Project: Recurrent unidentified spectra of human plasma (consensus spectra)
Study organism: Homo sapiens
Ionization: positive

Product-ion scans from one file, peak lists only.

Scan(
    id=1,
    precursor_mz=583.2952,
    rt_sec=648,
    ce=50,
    mass_to_charge=[56.0495, 74.0601, 84.0444, 84.0808, 102.0550, 103.0542, 120.0808, 121.0840, 129.1022, 130.0495, 153.1021, 154.0861, 167.0813, 175.0339, 177.1021, 186.1274, 193.0946, 195.0765, 211.1053, 231.0975, 235.1528, 253.1633, 285.1418, 321.1418, 339.1529, 345.1898, 363.2002, 381.2107, 382.2137, 395.1785, 413.1897, 437.2364, 455.2475, 456.2503, 509.2582, 583.2948],
    rel_int=[87, 174, 451, 492, 198, 72, 738, 49, 278, 39, 36, 172, 44, 38, 33, 30, 67, 40, 30, 38, 33, 112, 61, 152, 61, 36, 145, 532, 41, 111, 66, 110, 1000, 131, 202, 674]
)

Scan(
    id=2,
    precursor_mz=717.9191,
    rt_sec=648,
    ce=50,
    mass_to_charge=[70.0655, 71.0688, 83.0606, 84.0447, 84.0812, 85.0844, 86.0968, 101.0712, 110.0716, 111.0749, 129.1025, 157.0974, 166.0614, 171.1130, 185.0923, 194.0925, 197.1650, 215.1393, 221.1035, 221.1396, 224.1759, 225.1235, 229.1548, 230.1581, 233.1398, 239.1140, 240.1345, 241.0819, 242.1501, 249.0984, 251.1504, 258.1086, 267.1089, 361.2346, 362.1824, 380.1927],
    rel_int=[1000, 31, 29, 76, 687, 27, 221, 84, 628, 27, 404, 117, 37, 27, 50, 28, 46, 30, 33, 29, 65, 36, 314, 28, 39, 93, 82, 27, 41, 68, 110, 32, 201, 34, 112, 91]
)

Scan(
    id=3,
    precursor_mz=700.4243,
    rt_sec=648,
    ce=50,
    mass_to_charge=[82.0652, 84.0808, 110.0600, 110.0964, 120.0808, 126.0913, 153.1022, 154.0861, 155.0894, 171.1127, 172.0968, 196.1444, 197.1285, 214.1547, 215.1390],
    rel_int=[29, 33, 29, 31, 29, 32, 215, 1000, 35, 441, 242, 88, 95, 21, 33]
)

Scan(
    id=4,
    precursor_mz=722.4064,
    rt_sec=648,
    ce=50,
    mass_to_charge=[154.0861, 193.0947, 211.1051, 235.1529, 236.1367, 237.1209, 252.1080, 253.1634, 254.1474, 265.1158, 280.1264, 308.1578, 321.1421, 339.1522, 345.1896, 363.2002, 364.1837, 381.2106, 382.1935, 405.2593, 406.2421, 407.1897, 407.2263, 423.2690, 424.2528, 435.2212, 450.2314, 491.2473, 533.3059, 534.2893, 551.3162, 576.3481, 594.3586, 595.3618, 704.3959, 722.4057],
    rel_int=[104, 198, 63, 66, 58, 60, 48, 102, 125, 140, 49, 149, 145, 143, 117, 450, 413, 486, 186, 70, 367, 87, 120, 70, 404, 70, 53, 260, 134, 202, 134, 192, 1000, 143, 98, 826]
)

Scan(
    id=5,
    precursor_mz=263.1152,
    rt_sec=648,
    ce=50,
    mass_to_charge=[55.0543, 56.9648, 83.0492, 101.0598, 135.0678, 141.0222, 144.0732, 153.0787, 153.1023, 154.0863, 154.1054, 159.0329, 166.0176, 168.0915, 169.0668, 170.1288, 171.1127, 175.0278, 177.0434, 180.0732, 181.0810, 184.0281, 185.0123, 190.0863, 196.1445, 197.1285, 199.0915, 202.0388, 203.0227, 207.0443, 209.0598, 226.0863, 227.0704, 228.0544, 245.0810, 252.0655],
    rel_int=[100, 145, 58, 51, 290, 56, 869, 94, 1000, 435, 64, 163, 114, 59, 119, 87, 106, 46, 48, 77, 78, 804, 57, 96, 264, 49, 58, 549, 87, 53, 66, 85, 256, 92, 148, 49]
)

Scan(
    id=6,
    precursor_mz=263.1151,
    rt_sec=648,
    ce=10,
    mass_to_charge=[199.0916, 254.1102, 263.1154],
    rel_int=[25, 7, 1000]
)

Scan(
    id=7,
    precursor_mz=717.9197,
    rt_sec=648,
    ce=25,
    mass_to_charge=[70.0656, 84.0812, 86.0967, 129.1025, 185.0923, 229.1549, 230.1585, 242.1865, 267.1091, 316.1868, 317.1898, 379.2453, 508.2881, 557.3660, 560.3291, 597.3293, 597.8315, 603.8455, 604.3463, 621.3726, 708.9146, 717.9189],
    rel_int=[69, 48, 23, 78, 47, 1000, 89, 29, 21, 215, 25, 56, 36, 23, 21, 55, 37, 60, 40, 27, 20, 392]
)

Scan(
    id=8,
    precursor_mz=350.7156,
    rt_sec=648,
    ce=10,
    mass_to_charge=[171.1128, 172.0968, 189.1234, 278.1784, 320.1891, 332.7050, 341.7104, 342.2121, 342.7136, 350.7156],
    rel_int=[7, 15, 8, 23, 19, 10, 151, 48, 8, 1000]
)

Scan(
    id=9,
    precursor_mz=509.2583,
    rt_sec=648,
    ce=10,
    mass_to_charge=[509.2582],
    rel_int=[1000]
)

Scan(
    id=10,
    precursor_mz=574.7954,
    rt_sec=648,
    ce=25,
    mass_to_charge=[70.0655, 84.0447, 86.0968, 102.0553, 115.0869, 129.1025, 159.0768, 183.1494, 187.0716, 290.1463, 307.1327, 339.1319, 366.2139, 437.1815, 462.9306, 463.2640, 466.2588, 471.9332, 472.2627, 472.9304, 477.9368, 478.2711, 481.7161, 482.2178, 500.2961, 500.9596, 501.2934, 506.2999, 509.9590, 510.2919, 566.2240, 570.2932, 570.5428, 570.7930, 571.0430, 574.7952],
    rel_int=[981, 261, 699, 719, 338, 176, 187, 222, 425, 185, 242, 184, 279, 431, 249, 177, 385, 375, 1000, 288, 306, 220, 409, 181, 410, 728, 301, 355, 444, 263, 721, 378, 618, 456, 256, 190]
)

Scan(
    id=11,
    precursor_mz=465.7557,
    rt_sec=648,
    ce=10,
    mass_to_charge=[86.0966, 147.1126, 276.1550, 298.1189, 300.1555, 315.1451, 369.1564, 375.2237, 426.1765, 456.7503, 457.2498, 457.7496, 465.7555],
    rel_int=[32, 16, 17, 31, 9, 12, 27, 50, 16, 211, 135, 37, 1000]
)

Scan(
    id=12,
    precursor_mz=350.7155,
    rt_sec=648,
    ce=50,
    mass_to_charge=[55.0543, 62.0601, 82.0652, 83.0492, 99.0679, 110.0601, 110.0965, 126.0914, 144.1020, 153.1023, 154.0863, 155.0896, 171.1128, 172.0968, 175.1154, 184.1206, 196.1445, 197.1285, 197.1481, 214.1551],
    rel_int=[24, 29, 61, 20, 52, 55, 32, 51, 39, 161, 1000, 71, 191, 120, 39, 267, 240, 92, 20, 75]
)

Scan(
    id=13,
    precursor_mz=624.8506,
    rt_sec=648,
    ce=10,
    mass_to_charge=[615.3543, 615.8491, 616.3477, 624.8509],
    rel_int=[8, 13, 7, 1000]
)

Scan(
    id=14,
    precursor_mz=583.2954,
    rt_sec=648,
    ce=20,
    mass_to_charge=[74.0601, 84.0442, 84.0806, 102.0550, 120.0808, 121.0838, 129.1022, 175.0339, 177.1019, 230.1496, 231.0975, 241.0818, 244.0930, 249.1232, 259.0922, 306.1447, 583.2952],
    rel_int=[63, 10, 12, 26, 124, 6, 20, 12, 11, 6, 17, 16, 7, 22, 14, 15, 1000]
)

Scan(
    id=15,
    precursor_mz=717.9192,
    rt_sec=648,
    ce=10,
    mass_to_charge=[229.1547, 717.9186],
    rel_int=[7, 1000]
)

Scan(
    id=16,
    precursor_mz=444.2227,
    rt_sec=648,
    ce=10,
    mass_to_charge=[268.1904, 444.2222],
    rel_int=[6, 1000]
)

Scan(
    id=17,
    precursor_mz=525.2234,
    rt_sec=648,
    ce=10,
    mass_to_charge=[120.0804, 525.2235],
    rel_int=[6, 1000]
)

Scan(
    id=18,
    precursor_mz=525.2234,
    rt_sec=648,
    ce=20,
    mass_to_charge=[104.1068, 120.0806, 175.0338, 184.0732, 397.1753, 525.2235],
    rel_int=[13, 13, 15, 16, 11, 1000]
)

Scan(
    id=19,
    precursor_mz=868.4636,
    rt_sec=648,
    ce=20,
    mass_to_charge=[80.9439, 175.0306, 274.0888, 868.4624],
    rel_int=[14, 32, 5, 1000]
)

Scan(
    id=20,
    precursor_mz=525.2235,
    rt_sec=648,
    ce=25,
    mass_to_charge=[104.1068, 120.0805, 154.0859, 171.1122, 172.0964, 175.0341, 184.0734, 389.0500, 397.1761, 485.1002, 525.2235],
    rel_int=[32, 24, 15, 15, 15, 33, 60, 5, 55, 11, 1000]
)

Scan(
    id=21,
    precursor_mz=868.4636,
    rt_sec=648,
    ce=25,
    mass_to_charge=[80.9437, 175.0306, 242.1463, 243.1306, 254.1215, 260.1574, 339.1632, 351.1380, 368.1650, 399.2330, 416.2584, 425.2109, 453.2070, 513.2760, 530.3025, 575.2551, 581.3137, 592.2833, 609.3085, 627.3195, 703.3146, 737.3684, 755.3779, 756.3798, 851.4371, 868.4625],
    rel_int=[9, 14, 8, 6, 9, 13, 11, 13, 12, 17, 7, 5, 8, 8, 6, 15, 5, 18, 55, 8, 7, 11, 59, 6, 11, 1000]
)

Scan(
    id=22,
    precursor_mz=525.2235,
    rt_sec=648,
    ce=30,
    mass_to_charge=[104.1069, 120.0805, 154.0860, 171.1126, 172.0965, 175.0340, 184.0733, 337.1070, 355.1172, 379.1653, 397.1758, 398.1785, 507.2125, 525.2236],
    rel_int=[40, 17, 32, 16, 17, 38, 80, 47, 34, 19, 232, 25, 22, 1000]
)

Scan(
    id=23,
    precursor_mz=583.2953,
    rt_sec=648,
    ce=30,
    mass_to_charge=[56.0493, 74.0600, 84.0444, 84.0808, 102.0549, 120.0807, 121.0838, 129.0656, 129.1022, 130.0495, 154.0858, 172.0963, 175.0338, 177.1019, 186.0912, 187.0711, 195.0763, 212.1383, 213.0868, 226.0822, 230.1497, 231.0977, 241.0818, 244.0930, 249.1235, 259.0926, 306.1443, 455.2482, 583.2951],
    rel_int=[10, 80, 42, 51, 49, 195, 12, 7, 58, 10, 17, 8, 15, 16, 6, 5, 11, 6, 13, 9, 17, 24, 18, 10, 20, 9, 13, 40, 1000]
)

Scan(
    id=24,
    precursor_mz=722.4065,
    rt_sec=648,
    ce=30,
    mass_to_charge=[154.0857, 175.0337, 381.2103, 424.2531, 491.2480, 594.3588, 722.4058],
    rel_int=[5, 7, 7, 6, 9, 15, 1000]
)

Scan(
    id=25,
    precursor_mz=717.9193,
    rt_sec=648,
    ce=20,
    mass_to_charge=[129.1025, 229.1548, 230.1584, 242.1865, 316.1867, 379.2454, 508.2875, 597.3299, 597.8313, 603.8446, 604.3461, 621.3710, 652.3732, 653.8714, 708.9148, 709.4116, 709.9128, 717.9187],
    rel_int=[8, 178, 15, 7, 39, 9, 7, 21, 14, 27, 16, 5, 7, 7, 15, 11, 6, 1000]
)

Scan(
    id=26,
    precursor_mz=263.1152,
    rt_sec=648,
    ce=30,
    mass_to_charge=[144.0732, 153.1023, 171.1129, 190.0864, 191.0800, 199.0917, 211.0916, 263.1154],
    rel_int=[32, 26, 41, 103, 28, 1000, 36, 29]
)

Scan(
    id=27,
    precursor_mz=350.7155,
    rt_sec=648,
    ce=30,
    mass_to_charge=[62.0601, 153.1022, 154.0863, 155.0895, 171.1128, 172.0968, 173.1003, 184.1207, 189.1235, 193.1260, 196.1445, 214.1551, 269.1733, 342.2024],
    rel_int=[25, 36, 381, 27, 239, 284, 20, 1000, 24, 71, 27, 34, 77, 25]
)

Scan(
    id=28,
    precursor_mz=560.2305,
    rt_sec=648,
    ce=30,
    mass_to_charge=[72.0808, 74.0601, 76.0393, 84.0444, 84.0808, 102.0549, 120.0807, 129.1023, 154.0863, 167.0814, 171.1127, 172.0967, 173.0920, 187.0713, 195.0764, 201.0870, 213.0871, 230.1499, 231.0975, 241.0819, 245.1494, 246.1334, 259.0925, 281.1497, 299.1600, 337.1752, 341.2181, 342.2025, 355.1861, 381.6528, 410.1633, 410.6646, 469.2658, 543.3029, 554.2261, 554.5609],
    rel_int=[136, 283, 278, 861, 122, 1000, 131, 363, 128, 82, 860, 548, 109, 686, 172, 112, 181, 115, 367, 185, 85, 142, 99, 102, 295, 83, 102, 88, 491, 85, 358, 123, 117, 191, 204, 164]
)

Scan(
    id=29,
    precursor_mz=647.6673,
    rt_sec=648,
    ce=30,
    mass_to_charge=[72.0785, 110.0691, 141.1003, 169.0952, 186.1218, 187.1254, 214.1167, 225.0965, 237.1329, 316.1390, 333.1655, 334.1491, 351.1762, 385.2434, 438.2086, 570.6263, 570.9600, 571.2940, 571.6275, 576.6297, 576.9639, 577.2978, 577.6321, 606.9783, 607.3111, 612.9810, 613.3152, 613.6491, 635.9883, 636.3211, 636.6550, 641.6640, 641.9940, 642.3268, 642.6619, 647.6670],
    rel_int=[196, 974, 66, 111, 783, 60, 106, 221, 78, 65, 259, 67, 292, 54, 63, 432, 397, 212, 77, 1000, 927, 481, 140, 62, 61, 160, 164, 90, 71, 95, 69, 77, 190, 159, 76, 360]
)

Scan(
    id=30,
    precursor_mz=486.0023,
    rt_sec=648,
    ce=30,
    mass_to_charge=[70.0635, 72.0792, 86.0949, 87.0538, 87.0981, 88.0378, 101.0694, 110.0698, 115.0850, 129.0644, 132.1005, 143.0798, 155.0801, 169.0958, 175.0327, 186.1225, 219.1231, 224.1014, 225.0971, 237.1333, 241.1285, 247.1180, 254.1493, 261.1260, 275.1233, 305.1582, 317.1233, 333.1660, 334.1499, 351.1768, 353.1568, 385.2437, 425.2098, 438.2092, 460.7295, 462.2093],
    rel_int=[66, 406, 1000, 188, 59, 497, 137, 526, 115, 107, 718, 56, 93, 50, 76, 290, 68, 53, 115, 104, 78, 63, 62, 74, 66, 149, 59, 139, 86, 210, 88, 109, 48, 122, 74, 70]
)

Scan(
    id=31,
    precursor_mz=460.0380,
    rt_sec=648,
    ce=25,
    mass_to_charge=[56.0497, 60.0445, 70.0653, 71.0687, 84.0446, 84.0810, 86.0966, 87.0999, 101.0711, 102.0551, 115.0867, 129.1023, 130.0500, 134.0450, 141.0659, 159.0765, 170.0448, 183.1493, 187.0715, 195.0765, 211.1442, 239.1505, 240.1344, 290.1459, 298.1275, 307.1324, 330.1268, 339.1318, 359.1389, 366.2138, 373.1827, 437.1811, 438.1841, 439.9132, 440.2462, 445.9203],
    rel_int=[28, 27, 1000, 44, 291, 45, 616, 30, 29, 515, 86, 34, 57, 26, 26, 61, 49, 65, 134, 22, 30, 20, 25, 96, 44, 78, 21, 22, 24, 31, 78, 153, 22, 54, 35, 26]
)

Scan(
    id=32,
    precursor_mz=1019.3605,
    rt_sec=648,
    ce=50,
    mass_to_charge=[62.9822, 96.9577, 124.9527, 131.0193, 151.9875, 199.0845, 228.0311, 244.0259, 255.0420, 266.0641, 272.0212, 281.0213, 282.0281, 299.0315, 321.0136, 339.0245, 357.1186, 358.1215, 373.0838, 374.0871, 391.0944, 392.0984, 413.0776, 459.1317],
    rel_int=[22, 65, 21, 28, 97, 26, 32, 63, 62, 43, 65, 192, 44, 44, 92, 30, 196, 31, 493, 56, 1000, 108, 24, 55]
)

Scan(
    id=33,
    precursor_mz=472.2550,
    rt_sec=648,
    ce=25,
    mass_to_charge=[56.0495, 70.0652, 86.0964, 104.0528, 170.0632, 175.0340, 183.1490, 188.0739, 189.0770, 198.0575, 211.1438, 215.0847, 233.0952, 234.0984, 235.0902, 243.0799, 244.0638, 261.0901, 262.0935, 280.9627, 332.1523, 342.2133, 342.7146, 352.1510, 403.1379, 412.1174, 430.1284, 444.9640],
    rel_int=[63, 404, 100, 472, 59, 755, 232, 315, 31, 30, 145, 46, 1000, 109, 30, 31, 68, 857, 85, 52, 22, 645, 218, 54, 172, 96, 149, 75]
)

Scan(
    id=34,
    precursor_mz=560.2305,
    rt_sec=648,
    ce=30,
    mass_to_charge=[56.0497, 72.0812, 74.0605, 76.0396, 84.0447, 84.0812, 85.0286, 85.0479, 102.0553, 120.0811, 129.0662, 129.1025, 130.0502, 167.0817, 168.0653, 173.0922, 187.0716, 188.0748, 195.0768, 201.0874, 205.0820, 213.0870, 230.1501, 231.0978, 232.1007, 241.0822, 259.0926, 381.6526, 401.1585, 410.1633, 410.6652, 456.5198, 548.5569, 554.2271, 554.5618, 554.8968],
    rel_int=[49, 170, 352, 239, 971, 167, 43, 39, 1000, 145, 84, 468, 71, 82, 46, 137, 782, 50, 237, 117, 48, 173, 102, 370, 43, 174, 88, 114, 69, 461, 122, 39, 64, 110, 109, 50]
)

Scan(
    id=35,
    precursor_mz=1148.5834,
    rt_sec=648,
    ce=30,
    mass_to_charge=[84.0815, 87.0799, 100.0875, 110.0720, 129.1029, 222.1243, 239.1508, 240.1347, 251.1508, 257.1612, 267.1093, 270.1815, 290.1462, 334.2246, 335.2078, 352.2346, 362.1826, 370.2454, 373.1834, 380.1932, 407.2405, 437.1817, 461.2982, 462.2819, 489.2939, 490.2760, 502.2260, 507.3039, 566.2236, 591.3256, 618.3356, 619.3197, 636.3469, 688.2895, 732.4054, 898.4253],
    rel_int=[229, 300, 272, 780, 767, 207, 1000, 705, 669, 248, 621, 202, 318, 321, 350, 478, 236, 947, 706, 796, 265, 502, 231, 753, 271, 676, 378, 446, 271, 274, 312, 666, 321, 222, 328, 243]
)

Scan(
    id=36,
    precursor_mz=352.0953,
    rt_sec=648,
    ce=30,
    mass_to_charge=[70.0651, 72.0807, 80.9477, 84.9594, 90.0911, 90.9764, 175.0341, 175.9078, 193.1334, 211.0165, 227.0114, 229.0272, 245.0219, 255.0426, 267.0792, 268.0815, 281.0584, 283.0739, 283.0956, 285.0897, 286.0923, 287.9848, 288.9282, 301.0841, 307.2632, 311.0688, 311.0910, 329.0797, 329.1026],
    rel_int=[25, 281, 83, 78, 44, 50, 42, 28, 45, 63, 100, 131, 54, 130, 902, 53, 51, 207, 33, 1000, 63, 32, 39, 112, 38, 373, 102, 452, 44]
)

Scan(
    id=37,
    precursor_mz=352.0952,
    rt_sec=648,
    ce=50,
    mass_to_charge=[56.9646, 67.0540, 70.0649, 72.0807, 80.9476, 81.0695, 84.9596, 90.0910, 95.0855, 102.9701, 120.9804, 131.9739, 140.1432, 141.9946, 160.0052, 168.1379, 169.9896, 172.0052, 193.1333, 193.9188, 199.0165, 209.0371, 224.9955, 225.0321, 227.0113, 229.0270, 243.0063, 245.0218, 251.0473, 252.0433, 255.0430, 268.0375, 281.0580, 283.0738, 285.0895, 301.1068],
    rel_int=[120, 49, 82, 226, 37, 47, 327, 41, 35, 90, 68, 32, 34, 52, 58, 47, 36, 114, 60, 37, 33, 79, 52, 89, 206, 494, 60, 1000, 35, 44, 152, 89, 93, 56, 196, 49]
)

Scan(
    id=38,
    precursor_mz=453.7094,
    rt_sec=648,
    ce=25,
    mass_to_charge=[80.9459, 86.0944, 175.0330, 267.0390, 268.1395, 269.1420, 276.1153, 282.9041, 295.9968, 300.9146, 310.1336, 314.0072, 322.1066, 324.1317, 333.1368, 334.1386, 340.1174, 353.1123, 379.1563, 388.1612, 388.6540, 389.1553, 394.1390, 397.1666, 397.6672, 413.2659, 416.2609, 424.1846, 429.7669, 432.6971, 436.6828, 444.7029, 445.1954, 445.6971, 446.1963, 453.7087],
    rel_int=[12, 11, 18, 14, 58, 7, 57, 14, 8, 7, 7, 8, 11, 39, 222, 12, 20, 9, 9, 44, 33, 10, 35, 35, 9, 27, 16, 8, 21, 11, 6, 13, 157, 61, 16, 1000]
)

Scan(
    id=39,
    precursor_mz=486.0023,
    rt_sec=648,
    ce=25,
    mass_to_charge=[57.0698, 60.0445, 70.0653, 72.0809, 86.0966, 87.0554, 87.0997, 88.0394, 101.0710, 110.0714, 112.0867, 115.0867, 129.0661, 132.1020, 155.0816, 166.0609, 169.0970, 186.1237, 219.1244, 225.0982, 226.1546, 231.1703, 237.1348, 247.1193, 254.1501, 261.1270, 305.1592, 317.1242, 333.1669, 334.1506, 351.1776, 353.1567, 385.2454, 438.2102, 460.7303, 462.2085],
    rel_int=[64, 98, 195, 580, 1000, 234, 58, 486, 145, 691, 65, 159, 121, 643, 126, 57, 56, 298, 96, 153, 71, 56, 119, 89, 80, 70, 98, 72, 179, 93, 205, 104, 131, 94, 64, 56]
)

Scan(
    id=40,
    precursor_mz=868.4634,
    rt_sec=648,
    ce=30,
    mass_to_charge=[70.0615, 80.9440, 87.0516, 112.0833, 175.0310, 197.1250, 225.1202, 229.0899, 242.1469, 243.1311, 254.1218, 260.1578, 286.1481, 326.1428, 334.1122, 339.1644, 351.1389, 368.1651, 382.1798, 399.2326, 408.1847, 416.2595, 436.1797, 453.2071, 513.2770, 530.3016, 558.2289, 575.2554, 581.3140, 592.2834, 609.3088, 627.3196, 755.3779, 756.3790, 851.4370, 868.4626],
    rel_int=[65, 42, 39, 52, 131, 55, 53, 42, 66, 65, 79, 51, 31, 37, 62, 128, 142, 83, 32, 86, 73, 33, 34, 55, 43, 32, 43, 96, 54, 96, 191, 45, 333, 40, 33, 1000]
)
